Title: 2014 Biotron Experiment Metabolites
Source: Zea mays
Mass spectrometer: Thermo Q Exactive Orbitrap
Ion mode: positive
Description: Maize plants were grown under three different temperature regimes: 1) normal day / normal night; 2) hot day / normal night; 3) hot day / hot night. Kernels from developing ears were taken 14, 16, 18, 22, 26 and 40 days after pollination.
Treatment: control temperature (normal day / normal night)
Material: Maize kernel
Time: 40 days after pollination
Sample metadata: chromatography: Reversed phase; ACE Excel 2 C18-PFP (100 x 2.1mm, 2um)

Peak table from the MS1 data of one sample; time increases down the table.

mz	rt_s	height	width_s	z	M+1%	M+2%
102.0746	629	6.8e4	5	-	-	-
175.0940	629	9.0e4	7	-	-	-
90.5075	629	1.6e5	22	-	-	-
99.0145	629	1.2e5	2	-	-	-
151.0225	630	1.1e5	180	-	-	-
126.0057	630	7.2e4	27	-	-	-
123.5455	630	1.5e5	22	-	-	-
211.1694	630	9.8e4	7	-	-	-
251.1618	631	2.0e5	8	1	20	-
123.5466	631	1.2e5	2	-	-	-
113.1079	631	9.0e4	331	-	-	-
91.0282	632	4.0e5	3	-	-	-
193.1589	632	1.2e5	8	-	-	-
89.5072	632	9.7e5	4	-	-	-
70.0132	632	2.7e5	4	-	-	-
102.0563	632	1.1e5	11	-	-	-
91.0252	632	7.6e4	11	-	-	-
82.0198	633	8.4e4	5	-	-	-
112.5202	633	9.2e4	5	-	-	-
132.0354	633	7.7e4	4	-	-	-
169.0757	634	9.7e4	2	-	-	-
122.5828	634	7.8e4	8	-	-	-
102.0612	634	2.6e5	3	-	-	-
102.0232	634	2.4e5	5	-	-	-
99.0145	635	1.0e5	3	-	-	-
82.0229	635	3.7e5	6	-	-	-
91.0282	635	3.7e5	3	-	-	-
208.0394	636	8.8e5	304	-	-	-
83.5176	636	1.5e5	7	-	-	-
70.0132	636	2.4e5	5	-	-	-
73.5325	636	1.2e5	8	-	-	-
102.0747	637	6.9e4	8	-	-	-
89.5073	637	9.4e5	3	-	-	-
102.0456	637	2.4e5	3	-	-	-
83.5176	638	1.4e5	6	-	-	-
289.0709	638	1.3e5	7	1	23	-
99.0146	638	8.7e4	4	-	-	-
102.0071	638	2.7e5	9	-	-	-
226.1275	638	1.9e5	5	-	-	-
348.2749	638	1.6e5	5	1	18	-
350.2301	638	8.1e4	19	-	-	-
102.0118	638	7.6e4	5	-	-	-
205.6145	639	4.8e5	6	2	22	-
353.2302	639	2.6e5	5	1	23	-
295.2266	639	1.9e5	5	1	24	-
112.5202	639	9.7e4	11	-	-	-
213.1489	639	1.0e5	3	-	-	-
195.1385	639	9.7e4	5	-	-	-
102.0620	640	2.8e5	8	-	-	-
136.0219	640	1.6e5	11	-	-	-
82.0228	640	3.4e5	3	-	-	-
102.0461	640	2.1e5	2	-	-	-
102.0607	640	1.9e5	3	-	-	-
95.0446	641	3.9e5	117	-	-	-
102.0122	641	1.2e5	3	-	-	-
155.1070	641	1.0e5	9	-	-	-
89.5072	641	9.1e5	3	-	-	-
103.0344	641	1.0e5	13	-	-	-
226.1803	642	4.8e5	4	1	15	-
266.1730	642	3.3e5	4	1	18	-
70.0132	642	2.3e5	3	-	-	-
182.5992	642	1.2e5	4	2	34	-
121.0654	642	1.0e5	13	-	-	-
132.0355	642	7.4e4	5	-	-	-
91.0282	642	3.8e5	15	-	-	-
89.5072	642	9.3e5	2	-	-	-
81.5185	642	4.6e5	17	-	-	-
82.0227	642	3.3e5	2	-	-	-
427.2668	643	3.3e5	5	1	23	-
102.0232	643	2.5e5	5	-	-	-
122.5327	643	6.9e4	6	-	-	-
70.0132	643	2.3e5	2	-	-	-
102.0115	644	8.7e4	2	-	-	-
73.5324	644	1.3e5	6	-	-	-
82.0198	644	9.6e4	2	-	-	-
91.5052	644	7.0e4	8	-	-	-
99.0145	645	1.0e5	7	-	-	-
227.1643	645	8.2e4	6	-	-	-
123.5508	646	1.2e5	78	-	-	-
122.5625	646	6.9e4	5	-	-	-
99.0145	647	8.3e4	1	-	-	-
73.5324	649	1.1e5	4	-	-	-
112.5202	649	8.6e4	4	-	-	-
132.0355	649	8.4e4	17	-	-	-
91.0251	650	7.8e4	7	-	-	-
110.5224	650	9.4e5	36	-	-	-
82.0229	651	3.8e5	13	-	-	-
236.1620	651	3.8e5	15	1	16	-
214.1803	651	3.5e5	15	1	16	-
89.5043	651	7.0e4	6	-	-	-
103.5324	652	8.9e4	13	-	-	-
335.1008	652	1.4e5	10	1	26	-
91.0282	652	3.5e5	3	-	-	-
73.5324	653	1.2e5	6	-	-	-
142.9485	653	7.8e4	192	-	-	-
102.0622	653	2.6e5	6	-	-	-
89.5073	654	8.5e5	3	-	-	-
70.0132	654	2.2e5	5	-	-	-
139.1120	655	9.0e4	8	-	-	-
99.0146	655	8.2e4	2	-	-	-
122.5624	655	7.0e4	6	-	-	-
265.2162	655	7.7e4	5	-	-	-
102.0458	655	2.5e5	7	-	-	-
102.0563	655	1.1e5	6	-	-	-
233.1624	655	9.0e4	4	-	-	-
90.5075	656	1.7e5	13	-	-	-
89.5072	656	8.4e5	6	-	-	-
102.0067	656	2.6e5	5	-	-	-
91.0282	656	3.6e5	5	-	-	-
102.0613	656	2.4e5	2	-	-	-
102.0124	656	1.0e5	9	-	-	-
151.1120	656	6.9e4	5	-	-	-
102.0747	657	9.4e4	4	-	-	-
70.0132	658	2.0e5	4	-	-	-
112.5202	658	8.1e4	6	-	-	-
193.9738	658	4.7e5	234	-	-	-
102.0613	658	2.6e5	3	-	-	-
73.5324	658	1.5e5	1	-	-	-
122.5125	659	8.0e4	6	-	-	-
82.0229	659	3.0e5	3	-	-	-
220.9348	659	1.7e5	215	-	-	-
102.0563	659	1.0e5	4	-	-	-
180.5838	660	9.6e4	4	-	-	-
83.5176	660	1.2e5	9	-	-	-
160.0705	660	1.0e5	4	-	-	-
99.0146	660	9.0e4	8	-	-	-
122.5327	660	6.8e4	3	-	-	-
187.1265	661	1.1e5	7	-	-	-
82.0199	661	7.3e4	8	-	-	-
73.5324	661	1.2e5	4	-	-	-
131.5529	662	3.2e5	229	-	-	-
90.5075	662	1.4e5	3	-	-	-
89.5072	662	8.7e5	2	-	-	-
114.0174	663	8.3e4	144	-	-	-
140.0110	663	3.2e5	405	-	-	-
125.0964	663	1.2e5	10	-	-	-
295.2267	664	1.7e5	5	1	22	-
83.5176	664	1.4e5	6	-	-	-
163.1121	664	3.5e5	5	1	13	-
331.2483	664	3.3e5	4	1	23	-
90.0089	664	6.9e4	6	-	-	-
82.0198	665	8.4e4	3	-	-	-
226.6291	665	7.0e4	2	-	-	-
122.5330	665	6.9e4	6	-	-	-
112.5202	666	8.3e4	5	-	-	-
90.5075	666	1.2e5	4	-	-	-
102.0614	666	2.5e5	3	-	-	-
132.0355	666	7.7e4	12	-	-	-
102.0068	667	2.5e5	1	-	-	-
99.0145	667	8.6e4	3	-	-	-
305.2088	667	3.4e5	5	-	-	-
122.5623	667	9.3e4	7	-	-	-
248.1620	667	1.9e5	4	1	15	-
226.1801	667	1.3e5	4	-	-	-
89.5072	668	7.5e5	2	-	-	-
99.0145	668	9.3e4	2	-	-	-
73.5324	669	1.2e5	14	-	-	-
95.0447	669	3.4e5	89	-	-	-
70.0132	669	2.1e5	11	-	-	-
82.0228	670	3.3e5	6	-	-	-
261.1100	670	4.0e5	5	1	16	-
99.0145	670	8.4e4	2	-	-	-
239.1277	671	8.2e4	5	-	-	-
70.0132	671	2.0e5	2	-	-	-
288.9220	671	1.2e5	149	-	-	-
331.2482	671	5.0e5	5	1	22	-
353.2302	671	3.3e5	5	1	19	-
226.1276	671	2.5e5	6	2	25	-
102.0120	671	8.2e4	3	-	-	-
427.2669	672	2.9e5	6	1	23	-
102.0617	672	2.5e5	7	-	-	-
205.6145	672	1.1e5	5	2	24	-
327.1413	672	1.1e5	5	-	-	-
313.2371	672	1.0e5	4	-	-	-
112.5202	672	8.3e4	13	-	-	-
83.5176	672	1.1e5	4	-	-	-
211.1330	672	8.1e4	10	-	-	-
122.5113	672	7.5e4	2	-	-	-
82.0198	672	7.2e4	8	-	-	-
89.5073	673	8.0e5	5	-	-	-
158.0912	673	8.8e4	5	-	-	-
99.0145	673	8.3e4	2	-	-	-
167.0963	674	1.9e5	4	2	25	-
213.1850	674	1.1e5	5	-	-	-
235.1667	674	9.4e4	4	-	-	-
177.1640	674	5.4e5	5	1	14	-
192.1386	674	1.4e5	5	-	-	-
199.1694	674	8.8e4	5	-	-	-
82.0228	674	3.0e5	5	-	-	-
273.0761	674	2.9e5	4	1	18	-
91.0252	674	7.1e4	2	-	-	-
334.2349	675	1.8e5	15	1	24	-
102.0619	675	2.3e5	3	-	-	-
102.0559	676	8.6e4	8	-	-	-
89.5072	676	8.1e5	2	-	-	-
163.1121	676	3.7e5	5	1	14	-
102.0079	676	2.3e5	2	-	-	-
70.0132	676	2.3e5	4	-	-	-
83.5176	676	1.1e5	5	-	-	-
225.1197	676	7.4e4	6	-	-	-
